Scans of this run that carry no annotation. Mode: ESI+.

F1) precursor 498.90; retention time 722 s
{158.96, 51}  {224.90, 23}  {226.95, 100}  {246.85, 20}  {300.92, 18}  {362.93, 23}  {414.37, 19}  {430.91, 19}  {496.32, 38}  {497.32, 36}

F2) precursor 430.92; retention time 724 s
{158.97, 16}  {226.95, 100}  {227.96, 11}  {228.95, 17}  {294.94, 9}  {311.30, 12}  {362.93, 8}  {428.30, 12}  {429.31, 15}  {431.27, 10}

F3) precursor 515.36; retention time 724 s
{158.96, 32}  {216.72, 28}  {226.95, 49}  {243.94, 66}  {270.13, 29}  {362.86, 30}  {387.81, 28}  {400.87, 29}  {515.22, 28}  {515.36, 100}

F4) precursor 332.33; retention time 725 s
{119.09, 23}  {129.99, 47}  {197.98, 20}  {259.87, 25}  {262.89, 27}  {266.35, 28}  {276.36, 19}  {307.09, 21}  {330.23, 26}  {332.33, 100}

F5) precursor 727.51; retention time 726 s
{121.04, 47}  {226.95, 39}  {392.94, 39}  {505.38, 42}  {663.29, 40}  {669.78, 45}  {669.94, 45}  {685.42, 100}  {686.45, 53}  {727.60, 40}

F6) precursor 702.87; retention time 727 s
{158.96, 42}  {226.95, 42}  {273.18, 19}  {362.93, 21}  {371.17, 19}  {401.95, 26}  {430.92, 100}  {498.90, 20}  {611.02, 18}  {635.89, 19}

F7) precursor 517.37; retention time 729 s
{107.97, 29}  {130.00, 25}  {226.95, 82}  {243.93, 25}  {253.05, 32}  {255.93, 24}  {379.91, 31}  {385.17, 29}  {515.36, 100}  {517.37, 29}

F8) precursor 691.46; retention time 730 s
{153.96, 53}  {216.92, 70}  {226.95, 45}  {325.01, 42}  {445.80, 50}  {600.33, 43}  {687.43, 68}  {689.15, 56}  {689.51, 92}  {691.46, 100}

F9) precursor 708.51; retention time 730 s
{226.95, 60}  {495.27, 73}  {496.28, 38}  {551.33, 78}  {663.46, 39}  {664.45, 50}  {705.13, 55}  {706.14, 100}  {708.12, 73}  {708.50, 60}

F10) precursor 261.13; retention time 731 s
{164.13, 19}  {192.88, 22}  {194.62, 10}  {199.09, 20}  {207.09, 21}  {228.91, 13}  {236.15, 11}  {248.13, 15}  {259.12, 16}  {261.13, 100}

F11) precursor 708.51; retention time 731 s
{216.93, 49}  {217.12, 49}  {495.27, 49}  {496.27, 56}  {551.33, 56}  {663.45, 70}  {705.15, 83}  {705.52, 55}  {706.14, 95}  {708.51, 100}

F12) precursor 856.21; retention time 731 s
{265.97, 84}  {538.38, 100}  {663.77, 85}  {687.27, 78}  {720.82, 93}  {808.79, 75}  {849.49, 72}  {853.53, 88}  {853.71, 85}  {856.21, 73}

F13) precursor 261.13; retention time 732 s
{164.08, 10}  {210.07, 12}  {216.89, 10}  {224.14, 10}  {225.12, 16}  {245.12, 12}  {248.13, 10}  {257.07, 11}  {259.21, 13}  {261.13, 100}

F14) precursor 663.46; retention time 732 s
{158.96, 39}  {197.09, 43}  {226.96, 46}  {266.98, 37}  {439.21, 61}  {495.26, 77}  {496.29, 41}  {595.90, 39}  {661.45, 41}  {663.45, 100}

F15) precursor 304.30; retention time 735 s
{122.09, 18}  {212.24, 24}  {216.92, 11}  {217.08, 12}  {265.51, 13}  {280.70, 12}  {302.31, 14}  {303.91, 11}  {304.19, 17}  {304.30, 100}

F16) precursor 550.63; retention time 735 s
{116.17, 12}  {237.89, 12}  {296.33, 12}  {327.20, 12}  {484.83, 12}  {546.45, 18}  {547.37, 15}  {547.43, 14}  {548.35, 21}  {550.62, 100}

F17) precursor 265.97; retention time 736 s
{98.82, 38}  {129.99, 100}  {130.27, 26}  {158.97, 50}  {197.97, 59}  {221.97, 37}  {224.14, 26}  {228.10, 30}  {264.18, 21}  {266.17, 23}

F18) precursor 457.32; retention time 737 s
{129.99, 27}  {135.00, 39}  {175.40, 24}  {176.88, 24}  {265.96, 34}  {325.91, 36}  {454.78, 26}  {455.31, 39}  {455.35, 27}  {457.32, 100}

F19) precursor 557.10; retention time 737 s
{265.96, 32}  {352.90, 31}  {420.89, 46}  {444.88, 40}  {467.01, 41}  {545.94, 35}  {554.37, 31}  {554.88, 33}  {557.10, 100}  {557.39, 31}

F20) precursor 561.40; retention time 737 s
{158.97, 45}  {175.96, 40}  {228.95, 46}  {368.14, 53}  {376.89, 68}  {558.10, 42}  {559.10, 69}  {559.38, 100}  {559.53, 46}  {561.41, 52}

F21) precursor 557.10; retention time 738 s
{158.96, 30}  {196.60, 28}  {226.95, 47}  {345.84, 33}  {376.91, 29}  {411.34, 31}  {438.13, 29}  {468.86, 31}  {554.38, 100}  {557.10, 57}

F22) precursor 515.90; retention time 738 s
{158.97, 63}  {226.96, 90}  {242.93, 100}  {243.95, 63}  {244.93, 55}  {330.89, 58}  {430.92, 53}  {513.20, 59}  {513.31, 64}  {513.41, 83}

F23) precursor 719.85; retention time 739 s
{159.97, 63}  {191.19, 53}  {226.95, 100}  {311.94, 58}  {341.06, 50}  {482.79, 68}  {602.83, 60}  {627.30, 61}  {649.25, 55}  {719.48, 52}

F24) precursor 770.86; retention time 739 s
{158.97, 28}  {226.95, 100}  {362.92, 24}  {430.92, 20}  {447.91, 15}  {498.28, 14}  {498.90, 19}  {527.87, 16}  {566.89, 19}  {634.87, 19}

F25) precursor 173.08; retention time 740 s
{123.86, 32}  {129.09, 77}  {145.09, 47}  {145.65, 21}  {146.10, 68}  {159.10, 85}  {160.10, 79}  {164.03, 9}  {173.08, 100}

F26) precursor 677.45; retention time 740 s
{142.94, 48}  {158.97, 45}  {247.17, 71}  {362.93, 47}  {430.91, 49}  {472.93, 47}  {505.80, 47}  {523.49, 56}  {675.49, 53}  {677.45, 100}

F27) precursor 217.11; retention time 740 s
{110.63, 15}  {124.68, 10}  {128.05, 20}  {175.12, 13}  {184.18, 20}  {187.12, 11}  {191.01, 13}  {200.93, 11}  {215.16, 12}  {217.11, 100}

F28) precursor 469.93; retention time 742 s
{118.05, 25}  {129.99, 26}  {172.12, 44}  {226.57, 26}  {226.96, 32}  {265.96, 100}  {268.96, 32}  {466.31, 25}  {467.30, 27}  {468.31, 36}

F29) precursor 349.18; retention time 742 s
{129.99, 30}  {145.96, 26}  {148.93, 22}  {220.61, 23}  {224.88, 23}  {267.48, 21}  {281.01, 28}  {286.94, 29}  {349.19, 100}  {349.27, 26}

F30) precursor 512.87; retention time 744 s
{161.79, 56}  {181.70, 38}  {226.95, 96}  {305.98, 36}  {374.93, 37}  {379.93, 42}  {469.81, 42}  {510.34, 100}  {510.90, 54}  {511.31, 34}

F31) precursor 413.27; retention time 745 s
{172.92, 47}  {219.08, 38}  {279.03, 42}  {300.87, 38}  {331.73, 42}  {349.17, 29}  {371.17, 31}  {411.24, 32}  {413.26, 49}  {413.33, 100}

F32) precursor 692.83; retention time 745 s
{158.96, 100}  {221.72, 70}  {226.95, 94}  {257.83, 66}  {375.16, 65}  {488.87, 79}  {624.42, 77}  {689.49, 71}  {690.52, 92}  {692.46, 95}

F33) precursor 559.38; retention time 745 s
{166.59, 41}  {173.08, 41}  {191.06, 45}  {226.95, 63}  {240.92, 58}  {357.16, 45}  {522.78, 43}  {557.37, 48}  {557.44, 55}  {559.38, 100}

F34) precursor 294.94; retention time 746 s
{136.53, 18}  {158.97, 100}  {219.24, 11}  {226.95, 67}  {229.75, 11}  {235.15, 15}  {254.24, 12}  {293.20, 15}  {295.12, 19}  {295.16, 13}

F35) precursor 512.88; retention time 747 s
{158.97, 45}  {242.92, 67}  {378.89, 45}  {411.73, 50}  {444.89, 41}  {453.79, 38}  {472.80, 40}  {510.40, 45}  {510.85, 40}  {511.32, 100}

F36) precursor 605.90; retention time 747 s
{129.99, 35}  {197.98, 37}  {226.95, 89}  {267.01, 35}  {455.28, 37}  {467.33, 49}  {469.92, 92}  {580.71, 45}  {603.41, 100}  {605.91, 35}

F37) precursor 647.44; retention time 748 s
{115.76, 58}  {129.99, 41}  {226.96, 90}  {446.92, 48}  {534.84, 49}  {559.32, 60}  {564.83, 45}  {580.80, 44}  {645.49, 100}  {647.44, 56}

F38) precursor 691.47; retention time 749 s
{185.14, 29}  {216.92, 70}  {226.95, 63}  {231.01, 31}  {281.94, 28}  {298.13, 30}  {430.92, 29}  {491.93, 30}  {689.52, 30}  {691.46, 100}

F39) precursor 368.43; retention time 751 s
{113.76, 8}  {184.89, 6}  {188.34, 8}  {206.11, 7}  {246.13, 5}  {301.18, 7}  {301.21, 5}  {324.32, 5}  {368.34, 5}  {368.43, 100}

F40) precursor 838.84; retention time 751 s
{95.08, 21}  {226.95, 100}  {294.94, 32}  {362.92, 37}  {430.92, 31}  {430.96, 26}  {498.91, 22}  {566.90, 37}  {628.47, 22}  {702.87, 28}

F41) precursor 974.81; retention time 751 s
{172.75, 49}  {226.95, 100}  {362.93, 55}  {634.87, 84}  {675.77, 59}  {685.75, 63}  {702.86, 52}  {892.69, 56}  {892.75, 59}  {895.71, 51}

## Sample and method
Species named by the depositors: Montastraea annularis
Mass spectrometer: maXis
Method: maXis
Dataset: M annularis microbial community isolates
